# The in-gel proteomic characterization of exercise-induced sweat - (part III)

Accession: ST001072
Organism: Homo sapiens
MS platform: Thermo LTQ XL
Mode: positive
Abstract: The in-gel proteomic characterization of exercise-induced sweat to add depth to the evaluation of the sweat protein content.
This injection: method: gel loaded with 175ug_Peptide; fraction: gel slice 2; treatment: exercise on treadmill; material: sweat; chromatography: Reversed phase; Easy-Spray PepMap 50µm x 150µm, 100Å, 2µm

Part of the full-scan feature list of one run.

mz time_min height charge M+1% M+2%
354.178 33.29 2.4e4 - - -
1570.619 33.45 2.9e4 1 25 -
1517.114 33.61 2.4e4 - - -
1113.513 33.77 1.1e5 - - -
1124.504 33.77 5.2e4 - - -
888.350 33.77 3.6e4 - - -
1516.780 33.77 3.3e4 1 18 -
357.178 33.77 2.4e4 - - -
1020.536 33.92 8.2e4 1 49 -
1042.520 33.92 6.0e4 - - -
1001.503 34.07 4.7e4 - - -
1107.060 34.70 4.1e5 - - -
663.314 34.70 3.5e4 - - -
1093.556 34.70 3.0e4 - - -
1129.527 34.70 2.5e4 2 84 -
779.370 34.84 1.8e6 1 36 -
878.438 34.84 1.2e6 1 44 9
551.258 34.84 9.1e5 - - -
409.220 34.84 4.3e5 1 20 -
666.285 34.84 3.4e5 - - -
506.236 34.84 1.4e5 - - -
1120.566 34.84 1.3e5 - - -
762.343 34.84 1.2e5 - - -
1177.588 34.84 9.5e4 - - -
851.447 34.84 9.0e4 - - -
381.153 34.84 6.2e4 - - -
761.359 34.84 5.4e4 - - -
387.167 34.84 5.3e4 - - -
394.136 34.84 4.2e4 - - -
861.412 34.84 3.9e4 - - -
993.529 34.84 3.5e4 - - -
360.156 34.84 2.5e4 - - -
1136.522 34.84 2.3e4 1 76 -
1517.281 34.84 2.3e4 - - -
677.399 34.99 4.5e5 - - -
417.246 34.99 4.4e5 1 16 -
530.330 34.99 4.0e5 - - -
805.458 34.99 2.4e5 - - -
1113.066 34.99 1.8e5 2 97 -
1105.566 34.99 1.7e5 - - -
1234.610 34.99 1.1e5 - - -
788.431 34.99 9.7e4 - - -
765.354 34.99 7.7e4 - - -
579.289 34.99 6.2e4 - - -
481.224 34.99 5.3e4 - - -
365.194 34.99 5.3e4 - - -
637.351 34.99 5.2e4 - - -
1291.631 34.99 4.7e4 - - -
963.528 34.99 4.2e4 1 46 -
410.179 34.99 3.8e4 - - -
391.210 34.99 3.7e4 - - -
480.257 34.99 3.3e4 - - -
619.321 34.99 3.2e4 - - -
687.382 34.99 2.8e4 - - -
442.230 34.99 2.7e4 - - -
415.162 34.99 2.6e4 - - -
383.194 34.99 2.5e4 - - -
552.242 34.99 2.5e4 - - -
463.194 34.99 2.5e4 - - -
352.126 34.99 2.4e4 - - -
1179.593 34.99 2.4e4 - - -
934.461 35.28 3.3e5 1 45 -
1047.545 35.28 3.3e5 1 48 12
1475.753 35.28 3.1e5 1 78 34
1160.630 35.28 2.7e5 1 53 15
806.402 35.28 2.7e5 1 30 -
690.358 35.28 2.5e5 - - -
1289.672 35.28 1.9e5 1 61 25
429.214 35.28 1.4e5 - - -
464.247 35.28 1.3e5 - - -
678.343 35.28 1.3e5 - - -
579.274 35.28 8.4e4 - - -
749.371 35.28 7.8e4 - - -
917.435 35.28 7.2e4 1 40 -
738.379 35.28 7.1e4 - - -
397.209 35.28 6.2e4 - - -
1118.554 35.28 5.7e4 - - -
1013.601 35.28 4.6e4 - - -
1516.947 35.28 4.2e4 - - -
353.183 35.28 4.0e4 - - -
541.299 35.28 3.9e4 - - -
370.209 35.28 3.8e4 - - -
779.396 35.28 3.5e4 - - -
749.872 35.28 3.2e4 - - -
1310.624 35.28 2.8e4 - - -
1030.519 35.28 2.7e4 - - -
906.355 35.28 2.6e4 - - -
789.375 35.28 2.5e4 - - -
1517.448 35.28 2.4e4 - - -
375.225 35.43 1.4e5 - - -
484.241 35.43 1.4e5 - - -
725.384 35.43 7.0e4 - - -
1017.512 35.43 4.8e4 1 70 -
1516.278 35.43 4.2e4 - - -
1129.036 35.43 2.6e4 - - -
1119.035 35.43 2.4e4 - - -
545.016 35.74 2.0e5 1 17 18
580.284 35.74 9.7e4 - - -
523.034 35.74 3.6e4 - - -
1819.532 35.74 2.3e4 - - -
841.397 35.89 2.5e5 - - -
1181.547 35.89 1.0e5 - - -
1068.525 35.89 8.6e4 1 55 -
1570.820 35.89 3.7e4 - - -
1516.447 36.05 3.1e4 - - -
1516.612 36.20 4.0e4 - - -
977.499 36.50 3.0e4 - - -
970.973 36.65 2.1e5 2 91 -
991.523 36.65 1.5e5 - - -
1120.566 36.65 1.4e5 1 61 -
1420.675 36.65 1.0e5 1 73 29
1548.733 36.65 9.7e4 1 82 32
1695.801 36.65 7.8e4 1 59 40
848.404 36.65 7.4e4 2 69 -
393.214 36.65 6.4e4 - - -
1291.631 36.65 5.5e4 1 83 -
1177.588 36.65 5.2e4 1 83 -
774.870 36.65 4.5e4 2 79 -
521.272 36.65 2.8e4 - - -
904.946 36.65 2.5e4 2 133 -
981.964 36.65 2.3e4 - - -
1819.733 36.81 2.8e4 - - -
1200.015 36.97 7.1e4 2 109 -
721.339 36.97 5.9e4 1 26 -
1056.571 36.97 5.2e4 - - -
935.533 36.97 3.0e4 - - -
630.395 36.97 2.3e4 - - -
375.203 37.46 2.4e4 - - -
1516.946 37.62 3.5e4 - - -
998.991 37.77 5.8e5 1 57 -
1310.625 37.77 1.9e5 - - -
458.189 37.77 1.8e5 1 18 -
961.504 37.77 1.7e5 1 52 -
484.241 37.77 1.7e5 1 21 -
1042.010 37.77 1.4e5 - - -
854.427 37.77 1.3e5 1 32 -
465.282 37.77 1.2e5 - - -
994.513 37.77 1.0e5 1 49 -
427.219 37.77 9.1e4 - - -
676.379 37.77 8.5e4 1 38 -
823.448 37.77 8.1e4 1 37 -
1108.556 37.77 8.1e4 1 60 -
1074.589 37.77 8.0e4 1 60 -
1142.096 37.77 7.3e4 2 103 -
504.322 37.77 7.3e4 - - -
373.282 37.77 6.9e4 - - -
437.288 37.77 6.7e4 - - -
397.209 37.77 5.9e4 - - -
1653.800 37.77 5.6e4 - - -
597.325 37.77 5.3e4 1 34 -
725.384 37.77 5.2e4 - - -
795.452 37.77 4.9e4 - - -
846.477 37.77 4.5e4 - - -
1209.603 37.77 4.4e4 1 67 -
937.492 37.77 4.3e4 - - -
967.511 37.77 4.2e4 - - -
409.209 37.77 3.5e4 - - -
352.199 37.77 3.5e4 - - -
430.194 37.77 3.1e4 - - -
559.236 37.77 3.0e4 - - -
447.272 37.77 2.8e4 - - -
617.406 37.77 2.7e4 - - -
359.172 37.77 2.7e4 - - -
1191.594 37.77 2.4e4 - - -
571.273 37.77 2.4e4 - - -
860.402 38.08 4.4e4 2 58 -
1022.839 38.71 3.7e4 - - -
366.140 38.86 1.6e5 - - -
1543.014 38.86 4.5e4 - - -
1543.349 38.86 4.0e4 - - -
1542.679 38.86 3.9e4 1 72 -
1037.471 38.86 2.5e4 - - -
1167.981 38.86 2.4e4 - - -
1384.686 39.01 3.4e4 2 115 -
626.425 39.01 3.1e4 - - -
763.484 39.01 2.6e4 - - -
1104.060 39.31 1.8e5 2 115 -
1273.072 39.31 1.7e5 - - -
1258.562 39.31 3.0e4 - - -
392.146 39.31 2.9e4 - - -
867.422 39.31 2.8e4 - - -
836.419 39.79 2.2e5 2 84 -
937.968 39.79 8.1e4 - - -
938.470 39.79 4.3e4 - - -
1574.777 39.79 4.1e4 1 103 -
397.209 39.79 3.5e4 - - -
1378.655 39.79 3.3e4 1 45 -
1265.572 39.79 2.7e4 - - -
1671.831 39.79 2.4e4 1 91 -
1015.473 39.95 2.7e4 1 60 -
1486.772 40.12 3.2e5 1 77 32
743.889 40.12 1.3e5 2 67 -
1419.629 40.12 8.4e4 1 32 -
1005.517 40.12 7.8e4 - - -
1233.629 40.12 7.4e4 1 73 -
1422.773 40.12 7.4e4 - - -
663.325 40.12 7.0e4 1 27 -
673.316 40.12 6.8e4 - - -
904.469 40.12 6.6e4 - - -
1452.699 40.12 6.1e4 2 167 -
886.428 40.12 6.0e4 1 38 -
369.178 40.12 5.3e4 - - -
1557.809 40.12 4.7e4 - - -
787.359 40.12 3.9e4 - - -
1389.719 40.12 3.8e4 - - -
969.470 40.12 3.7e4 - - -
1118.601 40.12 3.7e4 - - -
1347.588 40.12 3.1e4 1 82 -
384.189 40.12 2.7e4 - - -
482.262 40.12 2.6e4 - - -
852.405 40.44 7.0e4 2 101 -
953.453 40.44 3.0e4 2 113 -
1045.566 40.60 2.3e5 1 43 15
932.482 40.60 1.7e5 1 41 12
1108.556 40.60 1.5e5 1 59 20
465.283 40.60 1.4e5 1 20 -
994.513 40.60 1.4e5 1 63 -
1008.545 40.60 1.3e5 2 93 -
1201.693 40.60 1.3e5 1 60 -
1209.604 40.60 1.3e5 1 53 -
458.189 40.60 1.2e5 - - -
1187.677 40.60 1.1e5 1 65 20
758.417 40.60 1.1e5 1 31 -
823.448 40.60 9.7e4 1 37 11
676.379 40.60 9.7e4 1 30 -
937.491 40.60 7.4e4 1 47 -
1163.597 40.60 7.4e4 1 83 -
437.288 40.60 7.3e4 - - -
845.449 40.60 7.1e4 1 33 -
779.954 40.60 7.0e4 - - -
1001.538 40.60 6.9e4 2 117 -
1314.777 40.60 6.6e4 1 70 -
795.452 40.60 5.4e4 1 36 -
590.326 40.60 5.4e4 - - -
1108.922 40.60 5.1e4 3 129 -
1300.762 40.60 5.0e4 1 71 -
1058.079 40.60 4.4e4 - - -
772.946 40.60 4.3e4 - - -
661.364 40.60 3.9e4 - - -
951.534 40.60 3.9e4 - - -
944.024 40.60 3.8e4 - - -
1544.887 40.60 3.6e4 1 60 -
1080.561 40.60 3.2e4 - - -
1191.593 40.60 3.2e4 - - -
376.195 40.60 3.1e4 - - -
359.169 40.60 3.1e4 - - -
589.229 40.60 3.1e4 - - -
1559.796 40.60 2.9e4 1 77 -
1428.865 40.60 2.8e4 - - -
352.199 40.60 2.8e4 - - -
1513.782 40.60 2.6e4 - - -
489.279 40.60 2.5e4 - - -
887.003 40.60 2.4e4 - - -
1413.845 40.60 2.3e4 1 71 -
1023.561 40.75 8.2e4 - - -
1275.713 40.75 4.4e4 - - -
1024.062 40.75 3.7e4 - - -
836.496 40.75 2.6e4 - - -
657.236 40.91 3.8e5 1 25 -
366.140 40.91 2.8e5 1 17 -
1591.361 40.91 2.8e5 1 33 -
1591.695 40.91 2.7e5 1 18 -
1591.027 40.91 2.6e5 1 53 -
1729.808 40.91 6.6e4 - - -
1194.024 40.91 4.5e4 - - -
1385.186 40.91 4.3e4 - - -
1648.278 40.91 4.0e4 2 150 -
1493.994 40.91 3.9e4 3 161 -
1372.953 40.91 3.3e4 - - -
1912.877 40.91 2.9e4 - - -
528.193 40.91 2.6e4 - - -
1598.689 40.91 2.5e4 - - -
1601.026 41.07 4.5e4 - - -
1372.284 41.07 3.4e4 - - -
1600.692 41.07 3.2e4 - - -
1601.359 41.07 2.5e4 - - -
679.513 41.23 2.7e4 - - -
1322.684 41.55 4.4e4 - - -
482.262 41.55 4.1e4 - - -
1068.525 41.55 2.7e4 - - -
457.241 41.71 2.8e4 - - -
371.193 41.71 2.4e4 - - -
937.464 41.71 2.3e4 - - -
1109.538 41.87 2.5e4 1 53 -
1486.772 42.02 2.9e5 1 68 34
743.889 42.02 1.1e5 2 74 -
663.325 42.02 7.2e4 - - -
1422.774 42.02 7.0e4 1 55 -
1005.517 42.02 6.7e4 - - -
776.410 42.02 6.3e4 - - -
673.316 42.02 6.1e4 - - -
369.178 42.02 6.0e4 - - -
904.469 42.02 5.8e4 - - -
886.428 42.02 5.6e4 - - -
1015.471 42.02 5.3e4 - - -
574.248 42.02 4.9e4 - - -
1118.602 42.02 3.0e4 - - -
1557.809 42.02 2.6e4 - - -
1210.584 42.02 2.3e4 1 46 -
1102.602 42.19 4.0e5 - - -
413.167 42.19 2.3e5 - - -
526.251 42.19 1.6e5 - - -
357.214 42.19 7.6e4 1 25 -
500.272 42.19 5.5e4 - - -
657.347 42.19 5.3e4 - - -
994.045 42.19 4.8e4 2 161 -
353.158 42.34 6.6e4 - - -
595.284 42.34 5.8e4 - - -
863.475 42.34 4.6e4 - - -
992.518 42.34 2.7e4 - - -
1135.555 42.50 4.4e5 2 142 -
1000.967 42.50 9.8e4 2 95 -
1653.780 42.50 8.5e4 1 80 42
867.422 42.50 5.6e4 - - -
1258.562 42.50 4.1e4 1 78 -
1414.652 42.50 3.6e4 - - -
625.295 42.50 3.6e4 - - -
996.465 42.50 2.5e4 - - -
1163.597 42.98 5.8e4 1 62 -
1184.639 43.14 2.1e5 - - -
1185.141 43.14 1.4e5 - - -
1365.367 43.60 2.0e5 - - -
1174.566 43.60 6.1e4 1 55 -
1060.523 43.60 3.2e4 1 57 -
384.189 43.92 4.2e4 - - -
1470.777 44.07 8.6e5 - - -
1217.633 44.07 2.0e5 - - -
1418.625 44.07 1.7e5 - - -
1444.701 44.07 1.7e5 2 147 -
673.316 44.07 1.1e5 - - -
1102.605 44.07 1.1e5 1 47 -
886.429 44.07 1.0e5 - - -
369.178 44.07 8.5e4 - - -
534.246 44.07 7.9e4 1 20 -
1473.784 44.07 7.6e4 - - -
787.360 44.07 7.1e4 - - -
574.248 44.07 6.9e4 - - -
1015.471 44.07 5.6e4 - - -
1134.476 44.07 5.2e4 - - -
482.261 44.07 3.6e4 - - -
645.321 44.07 3.1e4 - - -
1455.694 44.07 2.8e4 - - -
1317.706 44.07 2.7e4 - - -
361.136 44.07 2.5e4 - - -
871.432 44.87 5.4e4 - - -
1116.184 45.02 5.8e5 - - -
1116.385 45.02 5.2e5 - - -
1115.783 45.02 3.0e5 - - -
1115.583 45.02 1.0e5 - - -
1143.094 45.02 5.4e4 - - -
383.266 45.02 4.0e4 - - -
788.954 45.02 3.1e4 - - -
1394.477 45.02 3.0e4 - - -
1103.556 45.33 3.1e4 1 53 -
1127.585 45.33 2.7e4 - - -
1112.985 45.63 1.1e7 1 8 -
1112.785 45.63 9.4e6 1 20 -
1113.185 45.63 8.9e6 - - -
1112.584 45.63 6.2e6 1 55 1
1112.384 45.63 2.0e6 - - -
779.954 45.63 1.5e6 - - -
1390.729 45.63 1.0e6 - - -
1142.848 45.63 9.2e5 2 125 -
758.417 45.63 8.4e5 1 29 25
1111.341 45.63 6.6e5 - - -
1314.777 45.63 6.1e5 1 69 19
714.434 45.63 5.4e5 2 75 -
1110.383 45.63 5.2e5 - - -
1115.983 45.63 4.8e5 1 32 -
1106.584 45.63 4.2e5 1 83 -
1107.379 45.63 3.9e5 - - -
1110.338 45.63 3.6e5 - - -
1106.835 45.63 3.5e5 - - -
1111.591 45.63 3.4e5 - - -
1142.598 45.63 3.3e5 - - -
1116.584 45.63 3.1e5 1 20 -
458.189 45.63 3.0e5 - - -
1143.913 45.63 2.9e5 3 122 -
1107.178 45.63 2.9e5 1 22 86
1003.798 45.63 2.9e5 - - -
636.347 45.63 2.8e5 1 32 -
1291.631 45.63 2.7e5 1 50 -
657.892 45.63 2.7e5 2 85 -
1116.783 45.63 2.5e5 - - -
480.221 45.63 2.3e5 - - -
1420.673 45.63 2.3e5 1 52 -
1251.678 45.63 2.2e5 - - -
560.786 45.63 1.9e5 2 53 -
439.723 45.63 1.9e5 - - -
489.278 45.63 1.8e5 - - -
413.251 45.63 1.8e5 - - -
359.171 45.63 1.7e5 - - -
710.840 45.63 1.7e5 - - -
1107.779 45.63 1.4e5 - - -
1068.825 45.63 1.4e5 - - -
1066.592 45.63 1.3e5 - - -
673.404 45.63 1.3e5 - - -
1072.885 45.63 1.3e5 - - -
372.152 45.63 1.2e5 - - -
1181.942 45.63 1.2e5 - - -
